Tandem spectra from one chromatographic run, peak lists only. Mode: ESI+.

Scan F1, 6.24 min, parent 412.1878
209.142 185
227.078 767
227.754 65
393.467 37
395.117 999

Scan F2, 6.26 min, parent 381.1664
167.152 32
179.151 47
193.089 72
195.053 44
209.147 36
210.263 36
223.168 35
227.030 49
237.155 52
249.151 37
250.954 74
253.185 60
265.199 78
267.256 71
275.258 39
277.188 98
278.208 39
293.225 69
303.270 33
307.163 71
309.190 84
310.259 222
311.257 92
319.264 46
321.149 239
323.244 149
335.182 155
336.202 378
336.958 48
339.260 48
345.341 101
349.181 130
353.353 38
362.322 114
363.220 999
364.256 113

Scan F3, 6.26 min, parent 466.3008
97.064 75
106.874 30
107.967 846
113.060 62
115.075 34
116.057 32
123.080 62
164.106 35
220.185 39
224.766 34
264.132 41
292.202 138
293.203 95
322.164 33
357.934 31
357.949 31
381.166 999
407.224 34
408.247 246

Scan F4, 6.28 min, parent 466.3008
123.060 43
381.150 846
382.200 52
390.276 68
392.285 36
393.347 69
403.219 57
406.274 67
407.291 49
408.336 212
419.415 148
421.300 35
430.405 43
447.277 44
448.324 435
449.203 999

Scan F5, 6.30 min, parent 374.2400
97.117 44
109.113 37
112.907 40
123.129 75
137.108 51
139.066 55
141.111 44
157.162 41
167.192 56
169.126 84
183.176 54
187.132 87
207.208 92
251.231 85
253.237 35
254.263 44
289.252 54
290.208 155
291.219 830
292.230 49
297.155 89
300.258 187
311.219 162
314.258 163
316.267 49
318.342 97
321.220 38
329.254 202
332.334 38
339.222 235
342.326 193
344.373 48
355.269 36
356.285 999
357.209 962
358.110 44

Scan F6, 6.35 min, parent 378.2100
85.110 33
95.046 66
97.092 101
98.970 149
101.024 180
102.105 208
111.028 92
113.050 105
115.069 247
140.099 61
141.110 63
157.030 49
173.099 79
174.206 49
192.125 79
193.121 110
209.099 400
210.114 637
211.128 667
231.155 41
239.221 185
240.080 36
248.182 74
265.214 37
266.233 50
285.219 43
292.224 746
301.194 289
304.277 66
318.307 41
327.304 32
332.331 49
343.238 154
359.376 59
360.305 936
361.223 999

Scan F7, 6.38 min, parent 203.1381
74.064 933
112.088 132
113.126 126
123.149 35
133.165 46
139.986 179
142.128 34
143.054 682
147.115 71
155.092 999
156.069 75
156.931 49
159.156 43
161.110 116
162.046 32
170.035 129
175.148 98
185.079 254
186.079 33

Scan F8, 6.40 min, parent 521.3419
123.023 184
130.091 40
139.099 33
156.998 98
181.153 199
197.132 44
215.077 630
247.080 34
255.194 44
263.181 36
273.208 36
295.292 54
329.370 47
335.362 43
339.301 126
351.305 39
377.357 42
381.161 220
392.401 57
409.386 109
419.410 43
427.406 143
445.236 999
447.397 37
457.431 64
458.441 32
461.294 185
462.423 75
463.335 659
475.425 32
477.458 42
485.394 94
489.325 346
491.361 97
503.328 479
504.411 237

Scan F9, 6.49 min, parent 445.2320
197.091 36
239.211 50
253.185 31
255.220 50
295.271 36
297.227 32
313.290 66
329.315 68
341.140 56
357.198 41
383.322 42
385.305 55
387.314 51
409.283 42
413.318 40
427.286 199
428.361 133
429.160 999

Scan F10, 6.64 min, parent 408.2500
207.112 26
260.151 521
288.170 22
291.193 115
292.201 594
306.180 20
308.196 251
318.180 22
332.232 214
336.191 30
360.227 114
361.235 669
363.245 23
372.227 55
390.236 37
391.277 24
408.247 999

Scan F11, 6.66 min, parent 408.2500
292.198 999
292.911 33
308.211 133
332.254 262
360.237 137
361.247 61
390.291 103
391.276 61

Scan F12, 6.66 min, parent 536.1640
147.065 59
149.044 693
167.055 160
221.084 119
223.063 101
225.042 89
239.094 70
281.050 684
299.061 999
326.965 107
341.016 84
344.975 351
355.069 30
359.027 133
415.035 163

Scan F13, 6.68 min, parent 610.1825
149.045 164
167.055 38
221.084 261
239.094 140
266.999 49
281.050 135
285.009 262
299.061 201
344.976 44
355.069 999
400.984 109
415.035 100
418.994 69

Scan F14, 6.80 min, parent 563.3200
123.030 132
179.179 93
281.255 96
283.044 101
319.319 101
341.233 145
354.306 96
359.219 96
377.297 86
381.258 117
423.376 105
431.318 128
433.197 507
443.382 102
451.381 108
465.453 111
469.414 257
473.387 101
475.277 107
487.394 563
489.469 84
499.378 109
501.069 92
503.308 790
504.325 166
505.349 820
509.043 123
510.411 126
519.369 167
527.400 221
528.395 297
531.358 190
544.828 134
545.449 999
546.200 655
554.267 95

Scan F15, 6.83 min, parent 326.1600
123.077 28
138.100 45
156.095 27
182.126 31
183.163 30
188.118 28
195.113 28
207.158 80
224.250 40
238.259 27
242.179 33
243.174 499
252.170 80
254.292 33
263.249 68
266.158 89
267.267 98
268.260 98
270.122 28
280.315 71
281.272 80
282.151 30
284.278 109
290.262 32
291.216 72
294.214 147
308.222 874
309.133 471
326.164 999

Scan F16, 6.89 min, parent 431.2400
98.984 999
208.952 239
210.950 111
311.183 34
343.014 55
361.025 82
371.204 41
386.093 36
387.096 251
413.075 63

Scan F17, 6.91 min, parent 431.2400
208.951 117
210.997 58
225.199 63
255.169 49
299.065 54
311.267 91
313.252 44
315.163 36
318.944 443
320.106 48
320.969 999
322.042 69
331.296 37
339.267 31
341.174 98
342.185 102
343.135 367
355.345 31
359.162 37
369.304 32
371.304 123
372.273 38
373.396 105
386.303 74
387.186 200
395.214 62
396.328 55
399.313 78
413.288 537
414.303 244

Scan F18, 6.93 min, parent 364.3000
88.123 999
99.040 50
111.101 31
123.142 42
247.187 42
248.231 61
277.233 62
280.263 46
301.284 37
305.264 69
306.299 45
307.264 32
308.346 51
318.229 78
319.267 191
328.277 42
329.338 71
332.266 49
336.282 49
346.320 409
347.340 215
348.153 40

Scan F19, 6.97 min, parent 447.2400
289.149 36
360.326 32
387.199 65
388.248 68
389.266 43
401.294 63
402.341 121
411.404 41
429.381 215
430.129 999
431.135 234

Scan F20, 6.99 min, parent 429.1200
318.998 82
341.046 250
369.200 40
385.115 999
386.083 31
411.315 49

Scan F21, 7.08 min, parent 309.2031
123.133 59
137.119 37
139.119 38
151.039 40
163.208 44
181.219 39
195.179 32
209.182 47
221.156 44
225.202 33
235.255 38
237.144 45
239.186 67
249.206 80
251.238 132
253.218 43
255.246 31
263.273 86
265.248 48
267.254 37
273.216 114
277.216 357
278.036 34
281.240 39
291.209 999
292.315 42

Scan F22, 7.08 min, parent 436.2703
98.984 32
123.080 35
209.116 97
285.111 31
295.167 75
313.179 42
337.179 71
341.174 194
345.132 81
355.189 87
359.184 49
373.201 32
377.259 32
378.274 38
383.184 41
401.194 113
419.205 999

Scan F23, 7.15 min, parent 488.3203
123.054 59
153.040 46
167.030 46
169.052 81
283.235 59
305.119 54
327.268 895
328.154 49
344.246 62
355.195 42
362.212 78
367.221 57
371.329 44
374.281 94
376.362 50
386.335 76
387.335 50
401.283 723
402.224 54
411.283 148
412.257 41
414.313 65
425.342 56
427.278 62
428.229 118
429.276 55
430.321 116
437.337 81
439.255 41
443.279 62
444.172 48
452.263 105
453.338 341
456.310 51
470.151 460
471.311 999

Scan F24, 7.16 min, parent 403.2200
111.063 38
128.981 77
183.161 37
184.021 34
201.074 532
202.033 540
203.037 396
255.188 36
256.152 38
311.205 44
312.125 102
313.171 189
329.129 189
330.133 529
331.145 999
384.184 94
385.187 328

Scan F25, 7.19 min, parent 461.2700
102.142 54
167.180 43
195.213 71
253.212 43
255.204 99
256.939 46
269.211 83
305.248 47
311.215 56
329.238 85
342.856 45
358.281 48
359.226 999
360.338 155
367.379 58
374.371 140
377.365 47
383.202 59
384.310 69
385.312 47
387.181 232
388.278 89
389.325 43
397.330 47
401.275 688
402.269 370
403.369 216
407.405 63
415.447 62
416.412 61
425.193 132
426.298 113
429.292 141
442.429 127
443.310 848
444.329 651

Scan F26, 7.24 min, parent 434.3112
292.195 50
376.288 999
383.284 45
388.233 77
389.201 266
392.391 146
402.250 51
416.288 151
417.194 164

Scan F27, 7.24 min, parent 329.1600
98.984 999
174.992 237
176.988 124
252.996 38
255.120 49
329.160 69

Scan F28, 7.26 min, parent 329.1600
174.943 73
176.992 52
183.013 32
201.025 245
250.987 456
252.041 34
252.934 999
255.076 56
269.091 42
311.170 210
312.179 35

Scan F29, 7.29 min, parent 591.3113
123.042 83
181.073 72
195.085 88
198.125 206
211.094 52
216.208 332
267.286 71
269.137 56
307.189 60
365.115 95
371.352 53
376.363 192
405.217 60
409.269 57
423.317 64
486.381 73
489.292 66
491.362 77
497.306 85
503.537 240
504.436 90
515.343 174
517.303 144
527.441 70
529.399 76
531.350 363
533.461 273
536.694 54
540.363 88
545.362 54
547.251 61
556.550 102
557.366 93
559.388 161
573.312 999
574.315 324

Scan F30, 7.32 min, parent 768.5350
202.197 97
217.273 73
225.211 69
293.263 86
366.307 81
393.278 355
451.434 243
467.547 100
483.365 154
491.060 95
493.565 113
496.506 88
509.380 71
537.359 172
566.384 255
577.970 200
583.504 175
593.492 158
599.252 87
627.640 107
638.616 65
652.455 193
653.726 96
670.566 285
681.510 92
683.409 229
687.890 67
692.396 68
693.024 108
704.475 99
722.673 63
724.151 107
731.316 77
740.988 106
750.639 579
751.492 999

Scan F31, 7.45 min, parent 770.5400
171.196 167
247.148 89
265.097 87
282.233 108
342.123 90
395.264 254
427.441 118
429.281 96
435.345 93
441.276 111
465.285 155
503.241 136
547.451 83
551.366 85
557.434 100
563.775 103
578.690 90
595.599 98
596.448 96
598.408 135
628.364 102
629.660 113
634.310 128
639.359 300
651.486 135
673.875 102
688.052 217
707.496 88
710.314 251
712.254 240
723.127 120
733.809 109
735.505 383
752.542 999
753.586 419
762.036 230

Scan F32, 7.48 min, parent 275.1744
189.114 45
215.139 110
217.146 50
218.155 54
219.084 999
229.142 75
233.181 52
243.097 88
247.273 33
257.125 325
258.156 64

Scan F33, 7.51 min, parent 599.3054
171.190 127
216.150 64
223.208 63
224.279 295
255.304 55
305.237 89
335.237 87
339.092 55
351.384 64
353.358 138
355.239 94
368.013 54
395.425 61
414.421 138
451.456 61
467.406 78
469.292 83
473.566 54
485.389 137
487.446 110
509.611 61
511.674 54
523.350 81
525.617 223
535.272 66
538.017 55
539.356 185
541.519 228
542.208 60
547.092 90
553.493 98
563.572 142
567.353 117
581.290 492
582.415 999
583.721 57

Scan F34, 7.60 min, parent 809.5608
208.110 120
303.201 92
315.364 110
365.186 169
376.340 162
395.324 100
432.267 229
434.231 999
535.390 112
547.619 116
551.351 149
563.368 97
565.553 112
567.296 147
610.522 113
624.638 272
654.107 142
659.215 151
667.268 94
692.363 92
711.485 85
720.306 86
721.162 121
733.604 89
735.573 114
747.356 96
749.417 338
750.274 86
751.248 93
752.642 139
759.901 92
765.468 173
774.442 107
778.275 85
779.364 173
791.388 514

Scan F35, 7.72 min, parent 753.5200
91.038 45
112.845 49
172.059 52
218.136 55
239.858 54
320.812 49
376.259 531
377.261 999
378.264 461
424.190 49
516.178 53
608.925 64

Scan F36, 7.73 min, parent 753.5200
376.256 567
377.269 999
378.244 530

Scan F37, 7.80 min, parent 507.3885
132.074 999
376.265 118
395.249 40
420.419 37
447.273 42
449.244 43
489.340 140
490.233 38

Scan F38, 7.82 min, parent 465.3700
376.334 417
377.284 613
378.276 999
391.325 33
405.386 117
420.409 45
433.273 32
446.349 69
447.363 255

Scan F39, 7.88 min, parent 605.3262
135.102 47
209.222 43
212.148 263
230.237 358
249.236 45
251.140 47
265.205 282
267.248 95
315.338 44
321.327 101
376.401 147
393.250 61
397.413 56
415.318 54
465.292 59
475.333 99
477.319 62
491.451 60
493.470 91
499.540 47
505.436 49
517.444 116
519.328 67
530.458 84
531.576 164
545.409 143
547.330 114
557.496 49
559.356 138
560.412 259
561.269 66
569.293 49
570.462 91
573.341 116
587.416 999
588.352 366

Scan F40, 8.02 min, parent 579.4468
144.103 999
203.161 149
204.085 698
302.169 31
309.255 35
373.170 91
431.298 59
502.332 58
503.364 32
519.402 785
521.326 37
547.415 70
561.421 68
562.339 151

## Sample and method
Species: Homo sapiens
Mass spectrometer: LTQ Orbitrap Velos
Treatment: icMERS-CoV infection
Method: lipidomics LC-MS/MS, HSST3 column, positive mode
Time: 0 h
Material: primary lung fibroblasts
Study: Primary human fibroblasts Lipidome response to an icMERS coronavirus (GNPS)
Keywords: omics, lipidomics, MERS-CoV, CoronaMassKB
